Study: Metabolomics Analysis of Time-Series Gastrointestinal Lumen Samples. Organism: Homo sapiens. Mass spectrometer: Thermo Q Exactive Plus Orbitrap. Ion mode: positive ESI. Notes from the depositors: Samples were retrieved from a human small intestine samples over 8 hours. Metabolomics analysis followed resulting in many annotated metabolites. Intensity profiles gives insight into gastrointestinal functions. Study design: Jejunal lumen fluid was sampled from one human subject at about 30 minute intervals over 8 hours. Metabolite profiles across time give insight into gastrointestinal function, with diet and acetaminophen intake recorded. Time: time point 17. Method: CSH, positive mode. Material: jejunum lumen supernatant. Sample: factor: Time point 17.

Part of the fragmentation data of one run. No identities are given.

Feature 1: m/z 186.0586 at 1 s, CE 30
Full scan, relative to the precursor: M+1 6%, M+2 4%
84.960 <0.01>
93.058 <0.01>
106.066 <0.06>
168.049 <0.02>
186.059 <1.00>

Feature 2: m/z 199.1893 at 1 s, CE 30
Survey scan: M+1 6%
74.097 <0.01>
199.190 <1.00>

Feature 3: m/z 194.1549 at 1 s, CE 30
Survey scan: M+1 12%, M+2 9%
98.060 <0.01>
135.045 <0.06>
194.155 <1.00>

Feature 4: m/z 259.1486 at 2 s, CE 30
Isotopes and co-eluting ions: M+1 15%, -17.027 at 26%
79.173 <0.73>
91.338 <0.83>
141.332 <0.91>
173.738 <0.82>
202.358 <1.00>

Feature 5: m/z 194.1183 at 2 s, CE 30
98.060 <0.06>
135.045 <0.35>
194.120 <1.00>

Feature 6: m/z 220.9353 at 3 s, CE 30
90.977 <1.00>

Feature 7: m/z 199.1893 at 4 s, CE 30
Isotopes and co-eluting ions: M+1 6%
74.097 <0.01>
199.189 <1.00>

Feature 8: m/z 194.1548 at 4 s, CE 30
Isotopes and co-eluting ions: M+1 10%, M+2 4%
98.060 <0.01>
135.044 <0.07>
194.155 <1.00>

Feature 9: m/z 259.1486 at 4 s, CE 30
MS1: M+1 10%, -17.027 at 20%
90.898 <0.85>
189.087 <0.97>
219.171 <1.00>

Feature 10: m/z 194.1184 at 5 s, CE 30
98.060 <0.05>
135.044 <0.33>
194.120 <1.00>

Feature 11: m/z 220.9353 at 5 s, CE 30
90.977 <1.00>

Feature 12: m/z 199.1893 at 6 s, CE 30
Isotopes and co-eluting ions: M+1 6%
74.097 <0.01>
199.189 <1.00>

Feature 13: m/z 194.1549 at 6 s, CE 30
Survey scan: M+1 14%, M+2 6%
98.060 <0.01>
135.045 <0.06>
194.155 <1.00>

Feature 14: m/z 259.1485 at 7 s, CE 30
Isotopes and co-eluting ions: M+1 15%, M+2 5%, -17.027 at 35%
80.948 <0.86>
131.225 <0.85>
160.216 <0.81>
202.565 <1.00>
229.452 <0.84>

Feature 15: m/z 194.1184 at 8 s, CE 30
98.060 <0.06>
135.045 <0.39>
194.120 <1.00>

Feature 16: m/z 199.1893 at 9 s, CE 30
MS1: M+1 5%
74.097 <0.01>
83.086 <0.01>
199.189 <1.00>

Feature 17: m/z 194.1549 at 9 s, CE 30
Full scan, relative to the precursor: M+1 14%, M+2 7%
98.060 <0.01>
135.045 <0.06>
194.155 <1.00>

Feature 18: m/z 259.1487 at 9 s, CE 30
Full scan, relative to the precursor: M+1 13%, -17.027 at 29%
75.886 <0.96>
101.963 <0.91>
151.022 <1.00>

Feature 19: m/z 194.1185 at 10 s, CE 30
98.060 <0.06>
135.045 <0.33>
194.120 <1.00>

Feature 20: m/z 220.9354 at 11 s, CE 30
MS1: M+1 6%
90.977 <1.00>

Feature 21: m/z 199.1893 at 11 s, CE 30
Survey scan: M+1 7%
74.097 <0.01>
199.190 <1.00>

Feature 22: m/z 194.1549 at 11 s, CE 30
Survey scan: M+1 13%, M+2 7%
98.060 <0.01>
135.044 <0.07>
194.155 <1.00>

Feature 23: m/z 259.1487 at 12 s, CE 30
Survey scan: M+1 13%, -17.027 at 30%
76.830 <0.69>
165.069 <0.87>
200.924 <1.00>

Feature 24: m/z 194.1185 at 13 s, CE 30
98.060 <0.05>
135.045 <0.39>
194.121 <1.00>

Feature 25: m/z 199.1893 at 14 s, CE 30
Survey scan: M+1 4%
74.097 <0.01>
100.076 <0.01>
199.189 <1.00>

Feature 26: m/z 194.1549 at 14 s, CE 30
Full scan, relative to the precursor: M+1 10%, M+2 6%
98.060 <0.01>
135.045 <0.06>
194.155 <1.00>

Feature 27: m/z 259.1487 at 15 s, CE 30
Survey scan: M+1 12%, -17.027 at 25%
79.051 <0.97>
80.948 <0.94>
147.065 <1.00>

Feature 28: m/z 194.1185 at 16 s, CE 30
98.060 <0.07>
135.045 <0.37>
194.120 <1.00>

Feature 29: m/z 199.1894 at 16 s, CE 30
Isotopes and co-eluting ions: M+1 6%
74.097 <0.01>
83.086 <0.01>
199.189 <1.00>

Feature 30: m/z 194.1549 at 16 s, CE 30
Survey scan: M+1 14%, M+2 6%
98.060 <0.01>
135.045 <0.06>
194.155 <1.00>

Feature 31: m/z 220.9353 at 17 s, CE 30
90.977 <1.00>

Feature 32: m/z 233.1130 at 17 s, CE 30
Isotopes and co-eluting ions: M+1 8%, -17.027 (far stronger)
142.997 <0.87>
160.024 <1.00>
164.931 <0.35>
216.087 <0.95>

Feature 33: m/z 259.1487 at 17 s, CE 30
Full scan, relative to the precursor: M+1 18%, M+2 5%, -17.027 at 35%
80.948 <1.00>
146.051 <0.84>
159.762 <0.95>

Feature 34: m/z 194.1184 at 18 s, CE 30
98.060 <0.07>
135.044 <0.40>
194.120 <1.00>

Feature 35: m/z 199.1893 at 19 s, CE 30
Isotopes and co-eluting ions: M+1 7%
74.097 <0.01>
199.189 <1.00>

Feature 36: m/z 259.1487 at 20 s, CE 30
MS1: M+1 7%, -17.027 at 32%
102.704 <0.94>
115.817 <0.93>
129.421 <0.88>
168.475 <0.92>
172.355 <0.87>
203.693 <1.00>
232.586 <0.87>

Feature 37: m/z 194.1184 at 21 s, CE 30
98.060 <0.06>
135.045 <0.37>
194.121 <1.00>

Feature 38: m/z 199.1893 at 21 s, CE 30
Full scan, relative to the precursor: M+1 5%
74.097 <0.01>
199.189 <1.00>

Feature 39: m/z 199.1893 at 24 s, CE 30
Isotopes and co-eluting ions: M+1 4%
74.097 <0.01>
100.076 <0.01>
199.189 <1.00>

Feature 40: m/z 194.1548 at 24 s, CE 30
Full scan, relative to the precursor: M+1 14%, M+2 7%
135.044 <0.06>
194.155 <1.00>

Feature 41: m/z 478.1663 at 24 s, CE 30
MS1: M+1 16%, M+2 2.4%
365.107 <1.00>

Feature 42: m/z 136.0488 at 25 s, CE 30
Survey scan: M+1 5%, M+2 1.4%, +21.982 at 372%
91.054 <0.08>
98.065 <0.06>
109.933 <0.06>
136.049 <1.00>

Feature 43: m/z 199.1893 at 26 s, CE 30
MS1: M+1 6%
74.097 <0.01>
100.076 <0.01>
199.189 <1.00>

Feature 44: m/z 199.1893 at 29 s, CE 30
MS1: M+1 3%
74.097 <0.01>
83.086 <0.01>
121.101 <0.01>
139.112 <0.03>
199.189 <1.00>

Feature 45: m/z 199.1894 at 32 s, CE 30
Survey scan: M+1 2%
74.097 <0.01>
97.065 <0.01>
199.189 <1.00>

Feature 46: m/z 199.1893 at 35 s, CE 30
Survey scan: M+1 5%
74.097 <0.01>
100.076 <0.01>
199.189 <1.00>

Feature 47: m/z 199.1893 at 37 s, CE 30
74.097 <0.01>
83.086 <0.01>
199.189 <1.00>

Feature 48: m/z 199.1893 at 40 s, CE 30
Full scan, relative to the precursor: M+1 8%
74.097 <0.01>
100.076 <0.01>
199.189 <1.00>

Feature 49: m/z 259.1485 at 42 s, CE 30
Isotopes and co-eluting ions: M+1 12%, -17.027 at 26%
172.960 <0.86>
193.262 <0.91>
199.527 <1.00>

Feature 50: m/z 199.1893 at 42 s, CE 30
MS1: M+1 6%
74.097 <0.01>
199.189 <1.00>

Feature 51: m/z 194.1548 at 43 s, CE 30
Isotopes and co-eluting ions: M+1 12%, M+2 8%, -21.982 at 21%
98.060 <0.01>
135.044 <0.06>
194.155 <1.00>

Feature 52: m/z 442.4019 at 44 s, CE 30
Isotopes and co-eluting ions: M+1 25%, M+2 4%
102.128 <1.00>

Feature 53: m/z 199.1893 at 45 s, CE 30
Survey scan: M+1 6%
74.097 <0.01>
199.189 <1.00>

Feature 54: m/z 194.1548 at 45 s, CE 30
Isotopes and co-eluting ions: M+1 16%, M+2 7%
98.060 <0.01>
135.044 <0.06>
194.155 <1.00>

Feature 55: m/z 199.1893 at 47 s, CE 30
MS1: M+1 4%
74.097 <0.01>
100.076 <0.01>
199.189 <1.00>

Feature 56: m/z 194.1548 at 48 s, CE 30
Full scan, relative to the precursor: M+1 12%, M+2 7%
98.060 <0.01>
135.044 <0.07>
194.155 <1.00>

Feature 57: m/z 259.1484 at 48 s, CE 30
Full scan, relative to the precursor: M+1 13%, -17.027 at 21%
94.739 <0.42>
103.165 <0.45>
200.927 <1.00>
236.390 <0.55>
242.131 <0.49>

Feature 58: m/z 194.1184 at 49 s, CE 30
98.060 <0.06>
135.045 <0.34>
194.120 <1.00>

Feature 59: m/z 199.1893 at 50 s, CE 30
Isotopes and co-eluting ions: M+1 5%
74.097 <0.01>
199.189 <1.00>

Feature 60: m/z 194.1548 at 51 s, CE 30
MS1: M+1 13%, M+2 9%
135.045 <0.07>
194.155 <1.00>

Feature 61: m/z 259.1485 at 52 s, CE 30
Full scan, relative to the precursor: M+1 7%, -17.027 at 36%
90.693 <0.83>
165.346 <0.86>
189.761 <0.93>
202.578 <1.00>
215.242 <0.82>

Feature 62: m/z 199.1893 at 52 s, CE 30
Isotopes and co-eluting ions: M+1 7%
74.097 <0.02>
199.189 <1.00>

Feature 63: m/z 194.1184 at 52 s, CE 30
135.045 <0.32>
194.120 <1.00>

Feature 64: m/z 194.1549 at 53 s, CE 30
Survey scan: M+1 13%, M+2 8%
98.060 <0.01>
135.044 <0.06>
194.155 <1.00>

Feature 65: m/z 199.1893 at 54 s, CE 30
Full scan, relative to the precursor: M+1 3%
74.097 <0.01>
199.189 <1.00>

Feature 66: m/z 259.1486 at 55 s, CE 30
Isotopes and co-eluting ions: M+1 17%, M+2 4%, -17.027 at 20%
78.091 <0.84>
148.989 <0.89>
174.834 <1.00>

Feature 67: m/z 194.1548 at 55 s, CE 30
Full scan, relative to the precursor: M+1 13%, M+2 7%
98.060 <0.01>
135.045 <0.06>
194.155 <1.00>

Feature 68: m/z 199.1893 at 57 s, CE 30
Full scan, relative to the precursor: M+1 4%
74.097 <0.01>
84.089 <0.01>
196.929 <0.01>
199.189 <1.00>

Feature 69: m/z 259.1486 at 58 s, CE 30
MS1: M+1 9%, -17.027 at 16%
81.627 <0.53>
145.740 <0.61>
201.086 <1.00>

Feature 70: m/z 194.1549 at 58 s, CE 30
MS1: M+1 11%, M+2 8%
98.060 <0.01>
135.045 <0.06>
194.155 <1.00>

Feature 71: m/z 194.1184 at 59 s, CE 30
98.060 <0.06>
135.045 <0.41>
194.121 <1.00>

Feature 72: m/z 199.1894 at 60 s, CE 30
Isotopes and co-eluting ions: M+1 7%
74.097 <0.01>
199.189 <1.00>

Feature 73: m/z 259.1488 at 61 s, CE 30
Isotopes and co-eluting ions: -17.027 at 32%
102.065 <0.91>
225.820 <0.78>
248.084 <0.92>
249.031 <1.00>

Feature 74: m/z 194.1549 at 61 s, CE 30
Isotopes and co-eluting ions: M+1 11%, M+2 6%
98.060 <0.01>
135.045 <0.07>
194.155 <1.00>
